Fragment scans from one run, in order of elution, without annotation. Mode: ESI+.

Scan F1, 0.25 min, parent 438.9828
(403.007, 100), (381.019, 25), (198.861, 12), (80.947, 8), (196.864, 7), (164.929, 6), (224.890, 5), (254.822, 4), (256.817, 4)

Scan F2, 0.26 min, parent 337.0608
(337.061, 100), (279.055, 12), (204.025, 11), (203.076, 5), (233.050, 5), (247.065, 5), (138.052, 3), (178.008, 3), (146.017, 3), (261.045, 2)

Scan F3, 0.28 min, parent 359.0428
(359.043, 100), (269.049, 17), (301.036, 8), (287.056, 4), (302.036, 4), (204.022, 3), (132.002, 3), (178.010, 3), (189.057, 2), (199.992, 2)

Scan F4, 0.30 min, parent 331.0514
(331.052, 100), (287.054, 22), (305.065, 17), (243.067, 6), (269.045, 5), (225.056, 5), (203.053, 5), (244.060, 5), (116.070, 4), (199.073, 4)

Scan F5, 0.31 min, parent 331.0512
(331.052, 100), (287.056, 29), (269.043, 25), (305.065, 24), (181.066, 16), (288.063, 10), (207.040, 9), (203.060, 8), (199.069, 7), (211.078, 7)

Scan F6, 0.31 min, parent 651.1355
(315.079, 100), (359.042, 76), (651.135, 29), (316.086, 10), (360.048, 10), (403.005, 6)

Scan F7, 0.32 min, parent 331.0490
(331.051, 100), (305.061, 20), (225.053, 13), (287.055, 13), (243.064, 9), (289.960, 6), (149.066, 5), (255.046, 5), (289.032, 5), (163.052, 5)

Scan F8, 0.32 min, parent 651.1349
(315.078, 100), (359.042, 67), (651.132, 29), (316.084, 17), (269.048, 6), (360.043, 5)

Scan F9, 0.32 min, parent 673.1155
(673.114, 100), (337.060, 59), (315.079, 57), (381.025, 42), (316.082, 10), (359.041, 8), (494.960, 4), (338.064, 3), (343.182, 3), (418.971, 3)

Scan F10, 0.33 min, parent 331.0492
(331.050, 100), (305.065, 24), (287.052, 18), (261.074, 9), (243.064, 9), (182.033, 5), (215.076, 4), (225.063, 4), (269.049, 4), (217.052, 3)

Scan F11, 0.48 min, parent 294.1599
(160.060, 100), (132.065, 21), (161.064, 7), (276.142, 4)

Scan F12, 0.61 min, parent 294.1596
(160.060, 100), (132.065, 22), (247.093, 9), (161.068, 5)

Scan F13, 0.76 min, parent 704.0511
(644.009, 100), (645.011, 28), (646.013, 10), (643.925, 9), (82.948, 9), (359.031, 8), (644.077, 8), (162.995, 8), (329.072, 7), (623.442, 7)

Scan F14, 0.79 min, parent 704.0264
(644.012, 100), (645.020, 20), (644.983, 13), (90.979, 5), (700.346, 4)

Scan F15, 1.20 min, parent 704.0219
(644.013, 100), (645.001, 16), (384.939, 5), (636.787, 5), (646.013, 5), (658.759, 5), (644.940, 4), (543.826, 4), (646.055, 4)

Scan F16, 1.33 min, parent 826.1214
(622.030, 100), (623.023, 33), (205.098, 19), (188.069, 12), (498.967, 11), (698.742, 8), (203.053, 7), (540.000, 6), (695.369, 6), (643.083, 5)

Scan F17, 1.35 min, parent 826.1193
(622.031, 100), (188.070, 34), (205.095, 26), (623.034, 17), (644.031, 15), (382.938, 11), (375.018, 9), (206.097, 9), (603.004, 9), (718.396, 8)

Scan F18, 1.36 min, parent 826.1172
(622.031, 100), (188.072, 26), (205.098, 18), (623.035, 7), (624.029, 7), (644.012, 6), (486.867, 5), (345.022, 4), (804.997, 4), (229.927, 4)

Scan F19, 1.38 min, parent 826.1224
(622.027, 100), (205.095, 22), (540.028, 15), (644.007, 12), (623.023, 9), (415.961, 8), (623.070, 8), (724.951, 8), (418.073, 7), (621.912, 7)

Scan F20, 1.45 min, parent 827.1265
(622.027, 100), (205.097, 39), (188.070, 34), (540.000, 10), (689.881, 7), (623.037, 7), (469.338, 7), (249.064, 6), (189.062, 6), (485.548, 6)

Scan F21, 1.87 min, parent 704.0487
(644.014, 100), (645.017, 15), (84.081, 11), (336.897, 7), (504.838, 6), (667.044, 4)

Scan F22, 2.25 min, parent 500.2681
(500.273, 100), (428.228, 48), (429.754, 43), (129.100, 42), (494.591, 40), (494.914, 37), (127.050, 35), (296.136, 35), (272.129, 30), (254.124, 28)

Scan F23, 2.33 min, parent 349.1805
(349.181, 100), (304.010, 22), (204.946, 10), (239.975, 10), (163.003, 8), (293.928, 7), (164.006, 6), (130.040, 6), (316.955, 5)

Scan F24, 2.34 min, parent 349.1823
(349.182, 100), (286.010, 16), (163.009, 14), (181.018, 14), (265.786, 13), (304.023, 12), (296.102, 10), (263.944, 8), (320.970, 8), (258.921, 8)

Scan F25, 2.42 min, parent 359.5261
(120.080, 100), (210.122, 85), (322.185, 65), (290.149, 30), (329.672, 25), (254.161, 20), (199.023, 20), (306.669, 20), (353.849, 19), (355.201, 18)

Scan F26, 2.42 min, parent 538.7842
(538.786, 100), (216.104, 9), (459.219, 8), (138.052, 8), (435.007, 8), (158.110, 7), (377.118, 7), (114.105, 7), (371.876, 7), (349.864, 6)

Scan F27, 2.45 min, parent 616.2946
(540.009, 100), (187.070, 79), (610.630, 69), (371.127, 60), (393.971, 60), (159.078, 57), (340.124, 53), (382.911, 53), (292.872, 51), (414.157, 51)

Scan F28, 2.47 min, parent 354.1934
(120.080, 100), (210.121, 50), (175.119, 48), (254.163, 30), (195.113, 17), (305.160, 13), (322.182, 12), (176.102, 12), (252.130, 10), (293.013, 9)

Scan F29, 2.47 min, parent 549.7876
(549.790, 100), (324.140, 27), (175.118, 20), (169.074, 14), (435.187, 12), (110.069, 11), (224.105, 10), (308.984, 10), (166.084, 10), (537.767, 10)

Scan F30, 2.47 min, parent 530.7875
(530.790, 100), (404.196, 8), (120.082, 5), (254.170, 5), (294.844, 4), (229.041, 4), (175.119, 4), (494.258, 4), (292.131, 3), (112.086, 3)

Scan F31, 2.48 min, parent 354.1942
(120.082, 100), (210.123, 54), (175.118, 42), (195.112, 33), (322.189, 29), (237.135, 27), (348.192, 26), (254.163, 25), (217.136, 19), (349.196, 18)

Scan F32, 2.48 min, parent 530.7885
(530.785, 100), (157.113, 5), (439.693, 5), (285.159, 4), (381.961, 4), (175.121, 4), (452.979, 4), (292.120, 4), (522.736, 4), (80.945, 3)

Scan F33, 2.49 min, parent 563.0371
(293.012, 100), (295.005, 23), (311.031, 18), (294.016, 12), (315.012, 12), (369.836, 9), (463.006, 8), (295.127, 8), (324.004, 7), (487.017, 7)

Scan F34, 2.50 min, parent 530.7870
(530.790, 100), (434.921, 7), (115.033, 6), (439.062, 6), (455.238, 6), (466.958, 6), (283.154, 5), (481.722, 5), (263.134, 5), (317.036, 5)

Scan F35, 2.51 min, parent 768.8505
(768.848, 100), (645.332, 25), (460.169, 20), (274.104, 14), (646.343, 13), (446.255, 12), (676.315, 11), (758.417, 11), (445.245, 10), (175.115, 10)

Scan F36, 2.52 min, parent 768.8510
(768.849, 100), (645.331, 17), (445.247, 10), (758.427, 9), (446.150, 7), (574.291, 7), (460.171, 6), (759.845, 6), (359.118, 5), (201.094, 5)

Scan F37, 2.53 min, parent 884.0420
(182.079, 100), (239.104, 81), (353.144, 52), (296.124, 43), (848.423, 34), (881.248, 31), (440.173, 27), (880.631, 22), (766.921, 22), (441.181, 20)

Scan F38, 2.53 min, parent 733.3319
(182.080, 100), (239.096, 76), (733.333, 61), (645.327, 55), (445.251, 53), (646.344, 23), (242.078, 22), (193.090, 22), (497.190, 20), (574.288, 19)

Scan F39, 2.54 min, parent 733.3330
(733.333, 100), (182.080, 82), (645.326, 49), (136.077, 37), (239.104, 34), (296.127, 32), (353.141, 32), (574.299, 32), (242.075, 30), (389.127, 27)

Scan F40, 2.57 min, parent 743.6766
(743.676, 100), (337.149, 16), (737.687, 14), (731.327, 13), (230.077, 12), (240.132, 12), (504.766, 12), (680.840, 11), (672.337, 10), (578.301, 10)

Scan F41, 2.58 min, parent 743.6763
(743.676, 100), (741.060, 17), (680.343, 15), (737.676, 15), (738.658, 14), (578.303, 13), (740.848, 11), (182.078, 11), (740.553, 11), (230.078, 10)

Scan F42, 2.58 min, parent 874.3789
(874.371, 100), (674.310, 18), (728.070, 17), (678.408, 16), (703.343, 16), (440.251, 15), (684.306, 14), (853.802, 13), (527.264, 13), (761.305, 12)

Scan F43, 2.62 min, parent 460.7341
(263.139, 100), (378.196, 14), (460.740, 9), (264.139, 8), (185.097, 7), (350.170, 7), (378.697, 7), (329.669, 7), (424.223, 6), (369.187, 5)

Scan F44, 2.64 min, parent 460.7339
(263.139, 100), (378.189, 17), (264.141, 15), (460.732, 14), (329.672, 13), (350.170, 12), (378.700, 11), (424.230, 9), (425.234, 9), (157.100, 8)

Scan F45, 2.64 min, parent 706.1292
(644.010, 100), (645.010, 16), (201.125, 12), (509.277, 9), (454.873, 8), (557.927, 8), (703.892, 8), (215.928, 8), (420.242, 7), (557.255, 7)

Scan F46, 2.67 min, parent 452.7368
(263.138, 100), (452.735, 30), (370.203, 21), (264.139, 18), (443.733, 14), (361.194, 11), (312.667, 10), (408.237, 9), (185.091, 8), (254.160, 8)

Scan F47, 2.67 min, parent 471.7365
(86.097, 100), (456.701, 29), (132.102, 29), (245.182, 28), (296.150, 26), (406.194, 21), (177.102, 17), (324.144, 15), (142.066, 12), (457.186, 11)

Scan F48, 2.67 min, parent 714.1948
(714.191, 100), (263.137, 56), (577.274, 48), (351.175, 33), (577.783, 24), (186.121, 23), (552.263, 23), (464.204, 23), (274.138, 22), (372.165, 21)

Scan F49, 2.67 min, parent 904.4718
(904.471, 100), (757.388, 12), (226.116, 7), (821.802, 7), (841.478, 7), (800.029, 7), (135.008, 6), (758.379, 6), (166.069, 6), (80.946, 6)

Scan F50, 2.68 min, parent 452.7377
(263.139, 100), (452.741, 17), (370.196, 15), (350.168, 15), (264.142, 13), (361.192, 7), (356.201, 6), (408.235, 6), (254.158, 6), (443.730, 6)

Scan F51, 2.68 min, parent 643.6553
(173.129, 100), (201.123, 43), (643.651, 33), (272.170, 26), (365.193, 23), (155.089, 21), (451.233, 19), (174.129, 18), (322.188, 18), (555.094, 18)

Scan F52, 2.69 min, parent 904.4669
(904.469, 100), (897.576, 11), (874.526, 10), (602.254, 9), (889.154, 9), (822.731, 9), (843.294, 8), (135.000, 8), (700.757, 8), (871.423, 8)

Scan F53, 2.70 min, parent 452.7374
(263.138, 100), (264.143, 22), (452.735, 18), (265.146, 14), (254.160, 12), (361.189, 11), (350.168, 11), (312.667, 11), (120.081, 11), (370.698, 10)

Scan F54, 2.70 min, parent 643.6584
(201.124, 100), (173.128, 55), (322.195, 47), (575.938, 41), (253.108, 39), (284.177, 36), (580.272, 34), (609.951, 32), (614.292, 32), (202.113, 31)

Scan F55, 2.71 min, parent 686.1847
(686.185, 100), (591.623, 67), (540.592, 45), (591.953, 34), (419.239, 26), (655.320, 21), (420.250, 20), (605.791, 20), (676.870, 18), (540.268, 18)

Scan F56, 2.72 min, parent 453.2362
(263.140, 100), (370.200, 22), (217.137, 18), (264.142, 16), (350.180, 15), (265.150, 13), (370.699, 13), (349.190, 11), (237.136, 11), (347.701, 11)

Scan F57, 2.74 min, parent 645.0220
(645.014, 100), (132.988, 51), (216.094, 47), (642.329, 41), (584.830, 38), (639.106, 36), (583.913, 33), (542.930, 31), (590.282, 31), (391.243, 30)

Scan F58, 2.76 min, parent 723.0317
(591.960, 100), (592.291, 58), (723.029, 53), (395.219, 46), (591.618, 41), (86.098, 36), (592.618, 34), (310.140, 22), (540.263, 21), (606.291, 21)

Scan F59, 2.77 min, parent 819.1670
(819.170, 100), (263.136, 47), (773.943, 13), (807.567, 12), (471.201, 12), (777.459, 11), (817.299, 11), (194.079, 10), (577.774, 10), (143.058, 10)

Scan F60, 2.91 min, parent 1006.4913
(1006.488, 100), (465.215, 25), (809.876, 22), (948.072, 19), (976.827, 19), (310.140, 19), (367.233, 19), (524.228, 16), (836.920, 15), (668.516, 15)

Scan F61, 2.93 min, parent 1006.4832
(1006.485, 100), (731.857, 20), (809.379, 20), (400.206, 17), (808.890, 13), (865.473, 13), (644.021, 12), (732.320, 12), (834.304, 12), (932.128, 12)

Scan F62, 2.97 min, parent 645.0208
(622.455, 100), (588.232, 75), (368.780, 71), (528.807, 69), (183.101, 60), (205.194, 60), (218.908, 58), (235.035, 58), (390.862, 56), (392.895, 56)

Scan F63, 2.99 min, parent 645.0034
(603.344, 100), (606.579, 89), (511.796, 77), (577.344, 74), (641.329, 67), (201.119, 61), (504.298, 61), (527.069, 61), (636.698, 57), (374.965, 51)

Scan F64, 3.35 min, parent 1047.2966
(343.207, 100), (1047.288, 65), (328.221, 31), (880.929, 30), (1021.108, 26), (187.141, 24), (1005.806, 22), (215.142, 22), (709.708, 21), (725.249, 21)

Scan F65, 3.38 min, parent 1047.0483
(343.206, 100), (328.222, 33), (215.138, 29), (344.203, 28), (1047.036, 27), (187.142, 22), (274.089, 19), (427.296, 16), (1045.067, 14), (277.115, 14)

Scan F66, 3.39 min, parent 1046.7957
(1046.792, 100), (343.208, 62), (328.221, 39), (272.170, 36), (277.120, 33), (427.287, 32), (204.087, 29), (215.146, 27), (1031.362, 26), (704.412, 20)

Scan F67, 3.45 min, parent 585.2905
(285.123, 100), (568.244, 82), (299.136, 62), (287.138, 49), (512.250, 35), (542.012, 33), (346.841, 31), (569.252, 31), (256.822, 27), (308.122, 25)

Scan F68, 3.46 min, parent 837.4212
(343.209, 100), (215.138, 36), (187.144, 28), (328.223, 22), (344.211, 21), (249.124, 21), (120.081, 19), (277.120, 19), (272.175, 13), (251.117, 13)

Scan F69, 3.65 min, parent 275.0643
(275.065, 100), (273.187, 9), (271.223, 5), (191.084, 4), (201.097, 3), (256.234, 3)

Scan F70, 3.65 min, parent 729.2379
(517.155, 100), (518.158, 37), (499.142, 35), (500.149, 13), (269.046, 11), (519.159, 8), (287.060, 7), (323.080, 7), (305.067, 4), (241.051, 4)

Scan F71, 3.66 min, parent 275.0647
(275.068, 100), (259.182, 9), (134.953, 7), (189.111, 7), (215.184, 7), (125.138, 7), (256.158, 6), (263.069, 6)

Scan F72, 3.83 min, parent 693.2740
(693.271, 100), (361.075, 59), (362.075, 24), (629.055, 12), (417.822, 11), (567.768, 11), (363.076, 11), (531.208, 11), (541.382, 11), (295.150, 10)

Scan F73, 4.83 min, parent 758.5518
(184.071, 100), (367.995, 10), (171.993, 9), (343.219, 9), (409.197, 8), (646.981, 8), (588.059, 8), (431.762, 7), (655.165, 7), (436.127, 6)

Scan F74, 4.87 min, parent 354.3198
(331.304, 100), (131.086, 27), (332.300, 26), (95.015, 23), (313.292, 20), (145.101, 18), (295.285, 16), (350.316, 15), (316.155, 15), (224.098, 13)

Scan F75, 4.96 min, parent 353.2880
(331.303, 100), (313.294, 52), (332.309, 41), (131.091, 23), (349.306, 14), (351.787, 11), (187.227, 11), (295.277, 11), (161.047, 11), (234.991, 11)

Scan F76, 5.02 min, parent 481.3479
(481.349, 100), (405.344, 19), (339.257, 17), (479.338, 15), (461.357, 13), (277.213, 12), (466.367, 12), (155.113, 11), (165.924, 11), (369.331, 11)

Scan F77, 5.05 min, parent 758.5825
(184.073, 100), (721.298, 6), (274.096, 6), (221.119, 6), (184.044, 5), (513.168, 5), (379.187, 5), (718.978, 5), (562.675, 4), (643.481, 4)

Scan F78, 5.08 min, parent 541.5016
(541.498, 100), (524.509, 11), (311.291, 10), (190.068, 8), (329.107, 7), (506.729, 7), (441.673, 7), (402.241, 6), (499.053, 6), (523.490, 6)

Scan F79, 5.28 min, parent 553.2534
(553.258, 100), (551.637, 32), (550.648, 24), (551.335, 22), (514.298, 20), (535.389, 17), (516.315, 16), (551.284, 16), (491.306, 15), (287.197, 14)

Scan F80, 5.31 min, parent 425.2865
(425.286, 100), (188.151, 6), (389.351, 6), (255.213, 6), (357.900, 6), (351.181, 5), (389.271, 5), (381.329, 5), (156.958, 5), (184.889, 5)

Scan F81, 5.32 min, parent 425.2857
(425.286, 100), (257.216, 10), (184.886, 9), (175.032, 8), (381.278, 8), (377.339, 8), (201.133, 7), (121.067, 6), (135.120, 6), (206.939, 6)

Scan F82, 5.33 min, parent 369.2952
(369.295, 100), (325.330, 17), (152.985, 12), (179.022, 11), (283.840, 10), (181.946, 6), (306.222, 6)

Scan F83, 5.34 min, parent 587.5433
(587.552, 100), (585.393, 15), (236.877, 11), (217.121, 11), (584.355, 11), (271.115, 10), (274.832, 10), (388.097, 9), (573.228, 9), (533.407, 8)

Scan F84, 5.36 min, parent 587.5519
(587.548, 100), (299.139, 14), (441.689, 8), (573.465, 7), (80.948, 6), (184.869, 6), (437.839, 6), (354.746, 6), (457.379, 6), (263.127, 5)

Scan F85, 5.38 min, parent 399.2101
(399.208, 100), (244.059, 15), (384.334, 14), (86.096, 12), (179.100, 11), (80.951, 10), (191.143, 9), (311.294, 9), (340.266, 9), (382.372, 9)

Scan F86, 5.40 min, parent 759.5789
(184.073, 100), (759.578, 17), (185.076, 5), (623.508, 4)

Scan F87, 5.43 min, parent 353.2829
(331.300, 100), (313.293, 27), (95.011, 14), (267.003, 13), (200.005, 11), (333.283, 11), (237.110, 10), (297.275, 10), (254.874, 10), (103.058, 10)

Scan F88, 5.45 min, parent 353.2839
(331.302, 100), (313.293, 32), (147.082, 32), (295.283, 14), (332.311, 14), (349.315, 14), (296.287, 13), (331.175, 13), (77.005, 12), (79.022, 11)

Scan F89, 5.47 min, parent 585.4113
(361.232, 100), (585.412, 94), (409.778, 16), (362.225, 15), (363.233, 15), (471.281, 15), (303.083, 14), (344.110, 13), (505.269, 13), (335.226, 12)

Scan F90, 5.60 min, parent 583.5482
(583.551, 100), (361.231, 54), (381.292, 34), (567.397, 24), (580.389, 17), (581.609, 16), (335.178, 15), (283.049, 14), (551.316, 14), (113.069, 13)

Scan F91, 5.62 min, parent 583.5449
(583.545, 100), (299.133, 51), (381.300, 47), (361.226, 38), (362.236, 30), (563.353, 30), (505.288, 27), (111.039, 27), (167.018, 27), (495.266, 27)

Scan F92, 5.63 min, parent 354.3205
(331.305, 100), (354.323, 59), (313.287, 31), (332.307, 31), (99.062, 24), (117.072, 19), (75.025, 19), (314.301, 18), (147.080, 17), (89.037, 16)

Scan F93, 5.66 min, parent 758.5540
(184.072, 100), (185.077, 8)

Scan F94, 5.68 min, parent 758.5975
(184.072, 100)

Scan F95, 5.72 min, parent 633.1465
(633.153, 100), (225.069, 9), (223.066, 9), (544.338, 8), (372.092, 7), (548.854, 7), (355.066, 7), (80.964, 6), (311.285, 6), (630.241, 6)

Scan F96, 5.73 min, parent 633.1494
(633.153, 100), (373.106, 7), (283.046, 6), (224.063, 5), (355.078, 5), (447.119, 4), (374.107, 4), (631.450, 4), (372.102, 4), (342.011, 4)

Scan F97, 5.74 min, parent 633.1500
(633.153, 100), (373.097, 13), (371.098, 10), (356.068, 3), (372.110, 3), (355.069, 3), (298.070, 3), (618.399, 3), (223.055, 3), (224.070, 3)

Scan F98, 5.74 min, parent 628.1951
(371.102, 100), (355.068, 71), (223.063, 51), (372.102, 49), (281.051, 40), (299.062, 28), (356.069, 27), (297.085, 26), (359.023, 25), (285.008, 18)

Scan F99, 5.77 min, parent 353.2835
(353.282, 100), (331.301, 13), (313.290, 4), (262.099, 4), (351.326, 3), (225.217, 3), (293.274, 3), (135.118, 3), (82.006, 3), (192.035, 3)

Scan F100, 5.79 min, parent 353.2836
(353.285, 100), (331.300, 16), (351.270, 6), (313.286, 5), (97.048, 4), (351.117, 4), (263.131, 4), (163.059, 3), (255.121, 3), (283.128, 3)

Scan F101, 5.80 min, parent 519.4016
(239.162, 100), (519.403, 81), (303.224, 23), (517.333, 9), (304.230, 7), (517.377, 7), (247.164, 6), (237.145, 5), (517.419, 5), (471.175, 4)

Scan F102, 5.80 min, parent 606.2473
(309.118, 100), (606.243, 60), (603.457, 24), (505.281, 20), (604.450, 19), (445.157, 18), (603.501, 17), (277.130, 16), (325.117, 15), (283.281, 13)

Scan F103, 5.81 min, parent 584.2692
(299.138, 100), (300.142, 23), (584.263, 16), (286.130, 6)

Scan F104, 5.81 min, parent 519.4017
(519.403, 100), (239.162, 39), (303.229, 21), (517.385, 9), (503.418, 7), (504.422, 6), (240.163, 5), (516.338, 5), (219.802, 4), (129.091, 4)

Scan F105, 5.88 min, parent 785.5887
(184.072, 100), (782.559, 12), (785.593, 12), (781.562, 10), (617.467, 9), (619.496, 9), (783.570, 8), (745.471, 7), (618.480, 6), (196.866, 6)

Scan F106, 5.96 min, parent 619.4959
(619.490, 100), (339.251, 32), (540.004, 26), (331.952, 17), (617.447, 15), (337.233, 7), (349.963, 7), (413.986, 6), (312.771, 6), (139.106, 6)

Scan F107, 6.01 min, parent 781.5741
(184.072, 100), (185.079, 4)

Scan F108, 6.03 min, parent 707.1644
(707.169, 100), (373.090, 9), (687.805, 8), (342.770, 7), (356.068, 6), (361.232, 6), (254.822, 6), (703.358, 6), (216.096, 6), (545.429, 6)

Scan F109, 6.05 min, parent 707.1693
(707.167, 100), (356.064, 4), (299.056, 4), (371.101, 3), (447.124, 3), (355.076, 3), (373.103, 3), (224.067, 2), (372.101, 2), (225.043, 2)

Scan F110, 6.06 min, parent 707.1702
(707.169, 100), (371.101, 5), (355.065, 4), (223.059, 3), (361.033, 3), (357.071, 2), (372.104, 2), (429.087, 2), (431.081, 2), (373.095, 2)

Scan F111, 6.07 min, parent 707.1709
(707.167, 100), (373.102, 9), (80.951, 5), (447.131, 5), (705.559, 4), (184.887, 3), (371.103, 3), (357.071, 3), (355.070, 3), (184.071, 3)

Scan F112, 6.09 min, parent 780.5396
(184.072, 100), (185.073, 8)

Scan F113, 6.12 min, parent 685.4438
(685.439, 100), (349.108, 15), (200.133, 14), (519.251, 13), (164.906, 12), (393.221, 11), (111.114, 11), (367.960, 11), (437.900, 11), (643.281, 10)

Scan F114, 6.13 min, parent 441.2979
(441.296, 100), (288.787, 12), (382.846, 11), (163.115, 10), (179.064, 10), (221.150, 10), (82.942, 10), (181.154, 9), (422.794, 9), (236.105, 9)

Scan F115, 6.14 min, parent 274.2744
(175.036, 100), (234.195, 88), (107.962, 71), (168.849, 46), (256.265, 44)

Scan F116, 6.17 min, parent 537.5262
(282.278, 100), (299.306, 34), (281.294, 33), (283.283, 22), (300.308, 8), (489.813, 5), (80.949, 4)

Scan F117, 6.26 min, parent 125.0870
(125.086, 100), (118.857, 22), (83.062, 18), (102.958, 16), (116.970, 11)

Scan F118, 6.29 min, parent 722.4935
(685.434, 100), (686.437, 24), (663.457, 15), (607.389, 12), (551.341, 12), (664.463, 9), (552.325, 6), (221.111, 5), (554.874, 5), (361.273, 5)

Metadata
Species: Homo sapiens
MS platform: maXis
Preparation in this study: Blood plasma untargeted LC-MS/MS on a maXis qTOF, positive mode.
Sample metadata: method: LC-MS/MS positive mode maXis; time: 480 min after dosing; treatment: probe drugs (omeprazole, dextromethorphan, caffeine, midazolam); clinical group: before antibiotics; material: blood plasma
Dataset: INN - Drug Metabolism Blood
Tags: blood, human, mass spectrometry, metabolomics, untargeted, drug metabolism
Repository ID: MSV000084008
